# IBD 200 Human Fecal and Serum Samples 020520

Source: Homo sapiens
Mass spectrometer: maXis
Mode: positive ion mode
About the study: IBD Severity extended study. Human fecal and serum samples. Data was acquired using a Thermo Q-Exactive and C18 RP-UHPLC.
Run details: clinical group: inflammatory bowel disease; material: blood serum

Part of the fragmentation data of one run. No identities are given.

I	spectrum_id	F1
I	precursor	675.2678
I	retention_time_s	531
86.0988 <4>
89.0650 <5>
184.0736 <15>
199.0943 <3>
261.1766 <3>
272.8498 <4>
323.1746 <4>
331.2053 <4>
359.2047 <3>
407.1419 <33>
408.1427 <12>
637.4382 <3>
639.4569 <3>
640.4637 <7>
675.2648 <100>

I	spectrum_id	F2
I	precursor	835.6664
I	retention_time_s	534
86.0982 <10>
146.9842 <25>
184.0743 <100>
236.2451 <7>
264.2692 <7>
492.4734 <15>
493.4818 <16>
650.5834 <29>
651.5468 <20>
652.5907 <31>
653.6060 <15>
654.6260 <12>
774.5756 <55>
775.5246 <29>
775.5716 <24>
776.5226 <9>
776.5876 <48>
777.5936 <29>
778.6047 <35>
779.6052 <16>
833.6480 <66>
835.6586 <67>

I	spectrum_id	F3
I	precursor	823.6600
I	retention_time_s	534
86.0991 <7>
101.0983 <3>
104.1093 <3>
184.0748 <100>
185.0752 <9>
186.0785 <3>
186.1225 <4>
191.1292 <2>
249.1704 <3>
638.5797 <4>
640.6018 <3>
661.4374 <2>
762.5706 <7>
763.5782 <7>
764.5873 <6>
765.5921 <5>
777.5981 <3>
819.5530 <2>
820.6200 <5>
821.6475 <7>
822.1335 <2>
823.6649 <12>

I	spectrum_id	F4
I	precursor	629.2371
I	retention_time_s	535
133.0886 <7>
179.1049 <3>
331.1045 <100>
332.1093 <14>
333.1030 <3>
343.1030 <29>
344.1105 <7>
372.1007 <3>
441.2647 <3>
492.4769 <4>

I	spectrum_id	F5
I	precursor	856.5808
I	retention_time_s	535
147.1044 <8>
177.1147 <7>
184.0743 <22>
309.1297 <7>
388.2524 <5>
651.2189 <6>
673.2042 <6>
854.6725 <8>
856.5709 <100>

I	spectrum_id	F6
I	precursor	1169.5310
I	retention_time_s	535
299.1438 <63>
300.1480 <11>
583.2698 <5>
584.2726 <6>
585.2700 <100>
586.2742 <52>
587.2737 <9>
811.6088 <6>
835.6070 <6>

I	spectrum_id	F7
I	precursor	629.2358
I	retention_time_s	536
103.0777 <5>
177.1110 <5>
215.0418 <5>
237.1107 <7>
331.1042 <100>
332.1066 <6>
333.1141 <8>
343.1043 <42>
344.1077 <15>
385.1826 <5>
629.2305 <6>

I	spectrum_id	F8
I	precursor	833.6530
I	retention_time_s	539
86.0978 <11>
89.0616 <7>
133.0848 <9>
146.9836 <11>
184.0743 <100>
650.5178 <8>
650.5821 <33>
651.5180 <20>
651.5808 <11>
652.5346 <11>
652.5894 <25>
653.6063 <10>
654.6163 <15>
774.5760 <50>
775.5070 <27>
775.5820 <17>
776.5197 <20>
776.5885 <55>
777.5943 <17>
778.6011 <16>
779.6140 <12>
833.6494 <65>

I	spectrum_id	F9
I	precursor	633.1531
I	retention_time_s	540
73.0498 <2>
87.0469 <2>
94.0705 <2>
103.0774 <2>
181.0816 <2>
213.1079 <2>
223.0646 <2>
224.0669 <1>
267.0015 <3>
283.0500 <2>
287.0033 <1>
288.0090 <2>
299.0634 <2>
301.0635 <2>
355.0686 <3>
356.0724 <3>
357.0715 <5>
474.9614 <1>
505.3269 <1>
631.4669 <2>
633.1492 <100>

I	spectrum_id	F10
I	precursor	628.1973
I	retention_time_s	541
87.0431 <7>
149.0460 <8>
223.0635 <57>
224.0674 <16>
225.0435 <14>
225.0634 <21>
251.1288 <8>
267.0023 <13>
269.0005 <7>
281.0513 <28>
282.0550 <12>
285.0101 <22>
299.0632 <37>
341.0094 <8>
355.0710 <100>
356.0677 <46>
357.0716 <21>
358.0641 <8>
359.0307 <16>
371.1028 <36>
429.0888 <13>
430.0821 <7>

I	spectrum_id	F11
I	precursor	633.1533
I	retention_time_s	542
133.0870 <2>
187.1188 <2>
207.0292 <2>
211.0979 <2>
224.0654 <1>
285.0139 <2>
342.0150 <1>
355.0769 <4>
356.0722 <3>
357.0660 <6>
358.0739 <3>
374.0942 <2>
393.9117 <2>
631.1270 <2>
631.4432 <1>
633.1484 <100>

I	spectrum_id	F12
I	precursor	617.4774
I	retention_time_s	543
95.0877 <6>
154.0463 <6>
216.9224 <6>
264.2766 <9>
265.2787 <6>
331.9592 <8>
335.2248 <8>
337.2354 <36>
339.2476 <21>
340.2496 <11>
351.9584 <11>
371.9709 <7>
393.9751 <6>
413.9760 <13>
415.9735 <11>
455.9832 <19>
475.9883 <24>
477.9856 <42>
540.0051 <100>
558.0143 <44>
615.4537 <25>
617.4742 <93>

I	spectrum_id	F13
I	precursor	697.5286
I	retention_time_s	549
86.0994 <5>
89.0601 <4>
133.0888 <5>
146.9831 <18>
147.1040 <6>
177.1174 <2>
184.0765 <7>
199.0988 <2>
474.4710 <2>
492.4033 <2>
492.4741 <3>
497.3055 <2>
504.3398 <2>
514.4598 <84>
515.4618 <34>
516.4624 <8>
638.4489 <100>
639.4548 <42>
640.4625 <6>
641.4656 <3>
697.5251 <52>

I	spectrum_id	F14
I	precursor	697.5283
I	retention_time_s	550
86.0995 <10>
146.9839 <15>
180.1082 <3>
246.1472 <2>
492.4786 <2>
514.4592 <92>
515.4611 <26>
516.4631 <7>
638.3840 <3>
638.4501 <100>
639.4533 <43>
640.4547 <11>
695.6132 <2>
697.5239 <54>

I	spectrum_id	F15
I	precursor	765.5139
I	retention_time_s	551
86.0972 <8>
89.0587 <7>
101.0615 <7>
117.0929 <9>
133.0885 <14>
184.0749 <100>
185.0798 <9>
191.1298 <15>
231.1370 <8>
281.6906 <7>
388.9007 <8>
549.3242 <6>
572.8579 <6>
697.5255 <99>
698.5277 <37>
699.5233 <14>
760.9605 <8>
761.5828 <9>
761.6438 <12>
762.5946 <50>
763.5991 <54>
765.5184 <8>

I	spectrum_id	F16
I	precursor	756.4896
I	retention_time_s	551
133.0844 <3>
177.1144 <3>
184.0748 <100>
185.0749 <4>
191.1283 <3>
208.1420 <2>
638.4550 <3>
697.5250 <22>
698.5313 <8>
699.5328 <3>
756.4858 <3>

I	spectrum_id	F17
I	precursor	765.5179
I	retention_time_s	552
86.0969 <2>
89.0609 <6>
103.0766 <3>
124.9993 <3>
133.0892 <5>
159.1411 <4>
173.1568 <3>
184.0742 <100>
185.0799 <13>
186.0824 <5>
514.4576 <9>
525.3753 <2>
597.4435 <3>
638.4478 <16>
639.4565 <7>
652.5964 <2>
697.5216 <19>
698.5314 <7>
709.5019 <2>
762.5878 <6>
762.6465 <2>
763.6099 <3>

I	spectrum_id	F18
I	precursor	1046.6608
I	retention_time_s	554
148.1066 <5>
779.6108 <5>
835.6164 <5>
837.6812 <4>
1046.6517 <100>

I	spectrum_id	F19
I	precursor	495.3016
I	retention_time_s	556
184.9312 <5>
254.0056 <5>
289.8035 <5>
493.2213 <8>
495.3000 <100>

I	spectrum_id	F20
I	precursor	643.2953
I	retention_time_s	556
133.0886 <5>
321.1608 <4>
361.2337 <12>
488.4885 <4>
641.4747 <9>
643.2916 <100>

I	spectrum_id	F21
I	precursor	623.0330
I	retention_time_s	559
289.9421 <5>
331.9526 <8>
339.2506 <15>
340.2548 <3>
351.9606 <3>
353.9595 <3>
393.9719 <10>
395.9716 <4>
413.9739 <7>
415.9658 <7>
455.9897 <14>
457.9832 <3>
475.9910 <13>
477.9878 <26>
540.0042 <69>
541.0055 <10>
558.0190 <27>
619.4918 <19>
620.4916 <11>
621.4943 <5>
623.0298 <100>

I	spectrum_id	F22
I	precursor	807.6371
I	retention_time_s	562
133.0870 <2>
184.0747 <100>
185.0786 <4>
751.5197 <4>
803.6872 <2>
807.6320 <17>

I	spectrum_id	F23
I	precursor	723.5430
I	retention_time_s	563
86.0970 <8>
89.0605 <5>
133.0896 <3>
146.9832 <20>
177.1132 <2>
184.0743 <34>
185.0781 <6>
439.2759 <2>
518.5117 <2>
540.4119 <2>
540.4756 <88>
541.4802 <30>
542.4853 <3>
663.4639 <4>
664.4661 <100>
665.4695 <23>
666.4681 <7>
685.4364 <2>
720.8610 <2>
721.3455 <3>
721.5892 <2>
723.5387 <55>

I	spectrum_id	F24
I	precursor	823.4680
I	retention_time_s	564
89.0600 <5>
125.0024 <3>
146.9833 <5>
147.1038 <2>
184.0749 <100>
206.0596 <3>
305.9819 <27>
306.9872 <4>
638.5881 <4>
640.5923 <3>
759.4541 <2>
761.5296 <3>
764.5910 <6>
766.5931 <2>
810.6032 <2>
821.6306 <6>
823.4594 <19>

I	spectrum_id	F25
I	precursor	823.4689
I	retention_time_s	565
73.0315 <2>
133.0856 <3>
146.9802 <3>
184.0745 <100>
185.0778 <5>
206.0551 <5>
215.1472 <4>
303.9863 <3>
305.9815 <50>
306.9823 <7>
307.9872 <3>
638.5805 <3>
639.5779 <3>
640.5989 <4>
641.6061 <3>
664.4716 <3>
762.5719 <4>
763.5373 <3>
764.5851 <7>
765.5874 <7>
821.6479 <3>
823.4733 <15>

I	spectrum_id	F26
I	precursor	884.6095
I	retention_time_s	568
89.0595 <1>
129.0918 <1>
184.0730 <2>
283.0191 <4>
284.0014 <2>
292.0073 <1>
379.2466 <1>
551.0223 <1>
664.4717 <1>
679.4537 <1>
723.5419 <1>
724.5344 <1>
818.5923 <1>
884.6042 <100>

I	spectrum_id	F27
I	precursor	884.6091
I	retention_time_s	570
133.0893 <1>
184.0749 <2>
284.0030 <1>
305.9829 <1>
723.5455 <1>
884.6033 <100>

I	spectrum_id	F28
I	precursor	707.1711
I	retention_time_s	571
125.0005 <5>
184.0745 <100>
185.0776 <32>
186.0807 <16>
187.0822 <3>
355.0697 <4>
356.0687 <3>
357.0647 <3>
703.5681 <2>
707.1666 <81>

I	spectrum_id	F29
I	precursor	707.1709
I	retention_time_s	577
133.0874 <3>
184.0742 <100>
185.0770 <29>
186.0790 <21>
301.2093 <2>
357.0678 <2>
703.5525 <3>
707.1727 <15>

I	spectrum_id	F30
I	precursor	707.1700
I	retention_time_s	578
86.0969 <5>
89.0626 <3>
125.0023 <3>
164.9226 <3>
165.1003 <3>
184.0747 <100>
185.0773 <30>
186.0773 <15>
197.1409 <3>
333.1734 <3>
355.0682 <3>
357.0602 <4>
399.2372 <2>
707.1633 <24>

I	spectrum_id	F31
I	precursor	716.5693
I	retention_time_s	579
87.0844 <4>
89.0607 <8>
114.1363 <4>
180.1086 <7>
184.0734 <59>
252.2708 <23>
253.2820 <7>
264.2700 <100>
265.2720 <28>
272.2596 <9>
282.2713 <4>
337.2138 <6>
356.0737 <5>
506.4960 <21>
507.4901 <6>
518.4905 <45>
519.4994 <34>
520.5007 <9>
536.5029 <36>
537.5068 <18>
538.5129 <8>
698.5460 <11>

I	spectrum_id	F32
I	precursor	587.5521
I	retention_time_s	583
267.1281 <4>
291.1241 <5>
443.3509 <4>
457.4056 <4>
585.4807 <5>
587.5461 <100>

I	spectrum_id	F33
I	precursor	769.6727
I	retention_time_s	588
177.1080 <9>
184.0753 <100>
195.0066 <8>
249.1654 <5>
253.8299 <4>
284.8173 <5>
311.1497 <4>
369.8716 <4>
373.2303 <7>
396.7576 <4>
568.9478 <4>
599.4605 <4>
625.5173 <5>
626.5214 <5>
709.5190 <5>
755.6443 <4>
767.5583 <5>
769.6637 <26>

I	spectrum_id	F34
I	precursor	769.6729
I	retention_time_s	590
59.0547 <3>
89.0606 <5>
133.0854 <5>
147.1018 <4>
175.1029 <3>
184.0740 <100>
185.0792 <8>
191.1317 <8>
193.1319 <5>
208.1391 <5>
246.1393 <3>
254.1526 <4>
293.1390 <4>
310.3246 <3>
625.5306 <4>
627.5380 <4>
709.5003 <7>
723.5349 <4>
766.5273 <4>
766.5674 <6>
767.4169 <5>
769.6756 <20>

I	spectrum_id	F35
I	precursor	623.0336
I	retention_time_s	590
125.9940 <3>
331.9503 <4>
351.9580 <4>
373.9666 <5>
393.9692 <5>
413.9760 <7>
415.9717 <6>
455.9887 <10>
475.9905 <14>
477.9877 <21>
540.0053 <77>
541.0083 <9>
558.0141 <20>
559.0112 <3>
623.0291 <100>

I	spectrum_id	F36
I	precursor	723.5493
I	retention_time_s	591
86.0959 <2>
146.9829 <5>
184.0739 <42>
185.0796 <2>
295.1256 <2>
437.2813 <2>
540.4737 <25>
541.4802 <13>
542.4859 <3>
543.4883 <2>
664.4700 <26>
665.4648 <13>
666.4703 <3>
685.4303 <3>
720.5911 <5>
721.4766 <2>
721.5361 <3>
723.5540 <100>

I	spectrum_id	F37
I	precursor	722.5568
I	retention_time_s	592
89.0631 <1>
103.0796 <1>
139.0741 <1>
146.9821 <2>
184.0366 <1>
184.0744 <16>
185.0753 <1>
323.1707 <1>
500.4760 <1>
540.4763 <8>
541.4799 <2>
542.4795 <1>
664.4666 <9>
665.4677 <5>
666.4709 <1>
685.4241 <1>
686.4451 <1>
722.5515 <100>

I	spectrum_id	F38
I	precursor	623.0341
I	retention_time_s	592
289.9425 <3>
331.9543 <5>
349.9656 <4>
353.9577 <3>
393.9685 <14>
413.9760 <6>
415.9722 <5>
455.9854 <5>
475.9933 <13>
477.9876 <19>
540.0039 <64>
541.0054 <8>
542.0164 <3>
558.0148 <21>
623.0286 <100>

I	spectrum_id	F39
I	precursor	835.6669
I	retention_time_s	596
86.0973 <9>
146.9820 <10>
184.0746 <100>
305.2444 <4>
387.2341 <4>
650.5850 <13>
651.5313 <9>
652.5921 <16>
653.5987 <9>
654.6052 <8>
655.6073 <4>
723.5283 <4>
774.5681 <25>
775.5176 <14>
776.5851 <27>
777.5375 <4>
777.5911 <19>
778.6021 <19>
779.6150 <6>
780.6206 <4>
833.6520 <24>
835.6607 <52>

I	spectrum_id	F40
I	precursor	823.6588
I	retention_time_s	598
86.0970 <3>
103.0746 <3>
177.1142 <3>
184.0742 <100>
185.0788 <4>
186.0785 <3>
191.1254 <4>
257.8333 <4>
305.9859 <9>
639.5453 <4>
640.6008 <10>
762.5992 <4>
763.5015 <4>
764.5931 <9>
765.5966 <4>
766.5981 <6>
821.6489 <3>
823.6580 <12>

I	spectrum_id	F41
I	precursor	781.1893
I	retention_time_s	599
133.0874 <4>
184.0744 <100>
185.0769 <3>
223.0650 <6>
282.0539 <2>
355.0665 <5>
356.0757 <4>
357.0710 <4>
372.1020 <3>
429.0932 <2>
430.0909 <3>
723.5384 <2>
781.1861 <44>

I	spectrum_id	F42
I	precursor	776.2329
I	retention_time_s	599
86.0993 <4>
184.0741 <100>
185.0765 <5>
223.0639 <11>
281.0499 <14>
299.0626 <5>
301.0632 <3>
355.0687 <37>
356.0717 <9>
357.0724 <6>
358.0678 <3>
359.0260 <8>
371.0983 <22>
372.1052 <6>
373.1003 <5>
385.2672 <3>
429.0862 <7>
430.0876 <8>
431.0774 <3>
633.5696 <5>
773.6202 <4>
773.6563 <4>

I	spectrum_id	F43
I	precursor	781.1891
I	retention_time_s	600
86.0963 <3>
125.0033 <4>
184.0745 <85>
223.0641 <6>
283.0517 <3>
285.0109 <2>
299.0618 <5>
300.0620 <3>
341.0187 <3>
342.0199 <2>
355.0699 <15>
356.0686 <11>
357.0665 <10>
358.0687 <3>
360.0302 <3>
371.0984 <2>
372.0957 <3>
373.0978 <4>
429.0877 <4>
430.0956 <4>
446.1210 <3>
781.1841 <100>

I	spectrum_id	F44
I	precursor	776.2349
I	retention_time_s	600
184.0752 <100>
223.0667 <34>
267.0001 <14>
281.0534 <24>
297.0838 <11>
299.0646 <22>
300.0639 <8>
341.0158 <19>
355.0701 <88>
356.0684 <31>
357.0676 <16>
359.0275 <25>
371.1001 <38>
372.1059 <22>
373.1028 <8>
385.2775 <12>
386.2726 <14>
415.0361 <11>
429.0906 <24>
430.0924 <10>
445.1197 <12>
504.1107 <10>

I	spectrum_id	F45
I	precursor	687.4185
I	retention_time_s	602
80.9497 <5>
184.0734 <28>
311.1429 <5>
405.1308 <4>
414.2906 <8>
673.9189 <4>
685.3733 <4>
685.4312 <20>
685.5530 <5>
687.4139 <100>

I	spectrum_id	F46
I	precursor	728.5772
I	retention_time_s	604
184.0750 <100>
185.0792 <16>
208.1368 <4>
231.1410 <4>
339.2966 <7>
391.2089 <5>
547.3623 <5>
685.4277 <18>
686.4332 <9>
687.4305 <5>
724.5507 <6>
725.5654 <8>
726.3548 <4>
728.5763 <8>

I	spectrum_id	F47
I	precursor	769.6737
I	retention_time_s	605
89.0623 <4>
147.1023 <6>
179.0021 <17>
184.0745 <100>
185.0713 <5>
267.1266 <3>
281.1288 <5>
325.1626 <4>
360.2603 <3>
371.2659 <4>
385.2695 <15>
412.2426 <3>
627.5320 <4>
628.5328 <4>
630.6026 <4>
631.5050 <4>
709.5159 <6>
767.6138 <5>
769.6669 <16>

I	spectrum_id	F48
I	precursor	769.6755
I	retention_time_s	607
103.0777 <4>
159.1194 <4>
179.0005 <12>
184.0745 <100>
185.0773 <12>
213.1134 <5>
231.0055 <4>
385.2807 <4>
627.5433 <4>
633.5870 <5>
709.5397 <6>
769.6683 <27>

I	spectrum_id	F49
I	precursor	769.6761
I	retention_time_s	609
89.0620 <5>
133.0877 <6>
179.0016 <7>
184.0748 <100>
195.1131 <4>
282.2800 <5>
351.1782 <5>
385.2718 <10>
435.2690 <5>
603.4990 <5>
709.5098 <6>

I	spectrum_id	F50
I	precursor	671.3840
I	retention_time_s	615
184.0734 <13>
197.0885 <5>
235.1302 <5>
255.1232 <7>
282.0996 <5>
338.1727 <5>
669.3227 <6>
671.3847 <100>

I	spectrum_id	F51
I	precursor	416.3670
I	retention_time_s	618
119.0872 <3>
122.0731 <6>
123.0817 <9>
124.0858 <2>
150.0695 <26>
151.0769 <100>
152.0805 <18>
163.0762 <3>
164.0827 <5>
177.0896 <8>
191.1080 <16>
205.1242 <5>
416.3654 <14>

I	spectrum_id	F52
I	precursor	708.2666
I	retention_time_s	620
269.0019 <3>
333.0652 <3>
371.1609 <5>
433.1245 <4>
529.4660 <4>
651.2004 <6>
652.1990 <3>
653.2066 <4>
667.2375 <100>
668.2361 <34>
669.2347 <36>
670.2380 <20>
671.2316 <8>
705.4545 <4>
708.2649 <7>

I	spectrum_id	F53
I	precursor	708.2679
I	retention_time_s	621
107.9719 <5>
184.0809 <4>
329.2085 <4>
343.2159 <4>
537.2747 <5>
611.1827 <4>
612.1746 <7>
651.1990 <11>
652.2054 <4>
653.1951 <9>
667.2343 <100>
668.2337 <29>
669.2335 <49>
670.2405 <13>
671.2387 <6>
672.2361 <4>
685.2413 <5>
705.4798 <5>
706.4809 <6>

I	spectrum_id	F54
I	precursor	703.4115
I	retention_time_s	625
123.0814 <4>
137.0548 <3>
184.0750 <100>
185.0774 <7>
202.9348 <4>
323.1793 <4>
367.1639 <5>
483.2231 <5>
484.2341 <4>
571.2755 <4>
605.3829 <3>
631.3239 <4>
646.3660 <4>
671.3824 <21>
672.3842 <23>
673.3806 <10>
685.4040 <9>
701.4064 <4>
701.5545 <6>
703.4025 <14>

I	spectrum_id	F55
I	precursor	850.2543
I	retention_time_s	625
149.0464 <5>
167.0550 <6>
223.0640 <12>
281.0522 <20>
285.0061 <5>
297.0805 <11>
299.0638 <11>
341.0163 <14>
355.0691 <100>
356.0704 <20>
357.0675 <25>
358.0675 <7>
359.0262 <19>
371.1017 <76>
372.1036 <17>
373.1041 <8>
374.1011 <5>
429.0877 <37>
430.0868 <12>
431.0871 <12>
445.1181 <27>
446.1198 <14>

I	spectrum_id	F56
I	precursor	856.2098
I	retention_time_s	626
149.0437 <7>
223.0632 <8>
224.0643 <8>
225.0603 <9>
266.9970 <12>
281.0510 <10>
283.0516 <7>
285.0056 <10>
301.0599 <8>
355.0667 <47>
356.0697 <41>
357.0677 <54>
358.0688 <9>
371.1005 <15>
372.1031 <20>
373.0968 <9>
374.1044 <12>
429.0847 <11>
431.0858 <20>
446.1163 <9>
447.1182 <8>
856.2026 <100>

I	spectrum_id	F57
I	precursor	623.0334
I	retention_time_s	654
90.9892 <3>
267.1241 <4>
295.1464 <4>
325.1510 <3>
331.9596 <6>
393.9678 <12>
394.9665 <3>
413.9764 <9>
415.9737 <9>
416.9868 <5>
455.9886 <9>
475.9904 <9>
477.9828 <12>
478.9939 <4>
493.9982 <6>
518.3876 <4>
540.0008 <69>
540.9965 <5>
541.9510 <3>
558.0126 <25>
621.4100 <4>
623.0284 <100>

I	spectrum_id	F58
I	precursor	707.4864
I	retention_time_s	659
124.0886 <8>
179.0655 <6>
226.9505 <6>
295.1454 <7>
325.1516 <6>
421.2156 <5>
639.4900 <100>
640.4944 <54>
641.4907 <12>
666.9853 <5>
705.3426 <6>

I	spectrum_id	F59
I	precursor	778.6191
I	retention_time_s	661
90.9772 <6>
184.0728 <12>
209.0767 <5>
239.0907 <7>
252.2655 <5>
264.2668 <6>
283.0996 <4>
308.9429 <4>
381.1876 <10>
392.9592 <4>
497.2242 <5>
639.4872 <12>
778.6094 <100>

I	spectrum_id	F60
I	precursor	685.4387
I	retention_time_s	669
64.9800 <6>
90.9813 <7>
123.0434 <6>
137.0618 <6>
181.0828 <4>
193.0838 <4>
197.0784 <5>
216.9204 <5>
271.1220 <5>
311.1400 <4>
315.1897 <4>
321.2579 <4>
369.1858 <4>
683.5490 <6>
685.4302 <100>

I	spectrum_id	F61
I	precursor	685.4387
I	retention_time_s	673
184.0703 <1>
209.0759 <1>
231.0575 <1>
235.1285 <1>
267.1154 <1>
343.1716 <1>
351.1737 <1>
640.9619 <1>
682.9988 <1>
683.5129 <1>
685.4285 <100>

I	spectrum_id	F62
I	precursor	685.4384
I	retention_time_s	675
685.4289 <100>

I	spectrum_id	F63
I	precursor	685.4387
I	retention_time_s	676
685.4284 <100>
